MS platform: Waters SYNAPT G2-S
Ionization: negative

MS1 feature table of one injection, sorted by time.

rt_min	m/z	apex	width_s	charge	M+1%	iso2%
7.77	256.845	2.9e2	28	-	-	-
7.77	146.923	2.6e2	101	-	-	-
7.77	423.238	2.5e2	48	-	-	-
7.77	475.288	2.4e2	31	-	-	-
7.77	339.162	1.7e2	28	-	-	-
7.85	343.212	1.4e3	12	-	-	-
7.85	315.253	1.3e3	16	-	-	-
7.85	393.171	1.1e3	41	-	-	-
7.85	441.251	1.1e3	20	-	-	-
7.85	389.267	7.0e2	25	-	-	-
7.85	600.226	5.0e2	32	-	-	-
7.85	295.191	3.1e2	20	-	-	-
7.85	541.262	2.7e2	23	-	-	-
7.90	399.224	7.7e2	16	-	-	-
7.90	227.165	2.9e2	41	-	-	-
7.90	137.025	2.4e2	20	-	-	-
7.90	297.205	2.4e2	31	-	-	-
7.90	588.894	2.4e2	16	-	-	-
7.98	382.206	1.1e3	23	-	-	-
7.98	241.180	6.6e2	28	-	-	-
7.98	194.924	2.4e2	25	-	-	-
8.04	114.934	6.9e2	52	-	-	-
8.04	313.238	6.6e2	20	-	-	-
8.04	469.244	5.3e2	36	-	-	-
8.04	266.150	4.7e2	92	-	-	-
8.04	373.224	4.6e2	16	-	-	-
8.04	375.239	2.7e2	23	-	-	-
8.12	485.276	7.9e2	20	-	-	-
8.12	166.911	2.6e2	64	-	-	-
8.12	306.920	2.1e2	44	-	-	-
8.12	282.120	1.6e2	33	-	-	-
8.18	529.301	6.1e2	15	-	-	-
8.18	551.313	1.8e2	28	-	-	-
8.23	315.253	1.5e3	12	-	-	-
8.23	240.910	3.2e2	104	-	-	-
8.23	174.864	2.3e2	72	-	-	-
8.31	102.949	4.7e2	127	-	-	-
8.31	295.135	4.3e2	25	-	-	-
8.31	411.238	3.2e2	31	-	-	-
8.31	311.222	3.1e2	36	-	-	-
8.31	389.256	2.6e2	41	-	-	-
8.37	114.934	6.6e2	49	-	-	-
8.37	148.918	1.9e2	53	-	-	-
8.37	128.035	1.4e2	33	-	-	-
8.45	260.916	3.1e2	127	-	-	-
8.45	425.254	2.9e2	25	-	-	-
8.45	299.222	2.8e2	16	-	-	-
8.45	160.935	1.4e2	31	-	-	-
8.51	349.203	3.1e2	20	-	-	-
8.51	407.185	2.6e2	33	-	-	-
8.58	473.281	6.8e2	36	1	27	-
8.58	309.173	6.6e2	84	-	-	-
8.58	330.897	2.9e2	51	-	-	-
8.58	532.864	1.6e2	44	-	-	-
8.64	311.168	1.2e3	92	-	-	-
8.64	192.928	4.9e2	79	-	-	-
8.64	307.194	4.0e2	44	-	-	-
8.64	157.930	1.9e2	28	-	-	-
8.64	551.306	1.8e2	20	-	-	-
8.64	192.911	1.4e2	36	-	-	-
8.70	146.938	5.9e2	36	-	-	-
8.70	328.902	5.6e2	132	-	-	-
8.70	187.942	3.1e2	76	-	-	-
8.78	371.242	2.5e3	23	-	-	-
8.78	315.253	1.3e3	20	-	-	-
8.78	343.248	1.1e3	20	-	-	-
8.78	137.025	2.6e2	43	-	-	-
8.84	150.915	6.7e2	109	-	-	-
8.84	267.144	2.7e2	71	-	-	-
8.91	396.890	5.0e2	104	-	-	-
8.97	271.227	9.0e2	25	-	-	-
8.97	231.932	1.6e2	25	-	-	-
9.05	118.933	2.4e2	60	-	-	-
9.05	464.879	2.0e2	53	-	-	-
9.11	367.245	1.0e3	16	-	-	-
9.11	255.196	4.1e2	36	-	-	-
9.11	196.904	2.7e2	68	-	-	-
9.11	398.884	2.3e2	68	-	-	-
9.17	407.186	1.2e3	43	1	23	-
9.17	269.212	1.1e3	15	-	-	-
9.17	171.946	3.9e2	40	-	-	-
9.17	353.198	3.6e2	73	-	-	-
9.17	197.066	2.9e2	33	-	-	-
9.17	111.009	1.3e2	36	-	-	-
9.25	298.247	3.6e2	20	-	-	-
9.25	183.012	2.7e2	88	-	-	-
9.25	330.899	2.7e2	40	-	-	-
9.30	312.171	2.3e2	77	-	-	-
9.30	756.812	1.9e2	28	-	-	-
9.30	694.763	1.8e2	20	-	-	-
9.38	377.272	6.6e2	84	-	-	-
9.38	212.002	3.0e2	89	-	-	-
9.38	184.876	2.3e2	28	-	-	-
9.44	307.194	1.9e3	36	1	26	-
9.44	326.902	9.7e2	37	-	-	-
9.44	394.889	8.3e2	81	-	-	-
9.44	510.879	5.4e2	48	-	-	-
9.44	294.829	4.0e2	40	-	-	-
9.44	462.876	3.9e2	43	-	-	-
9.44	598.852	2.5e2	48	-	-	-
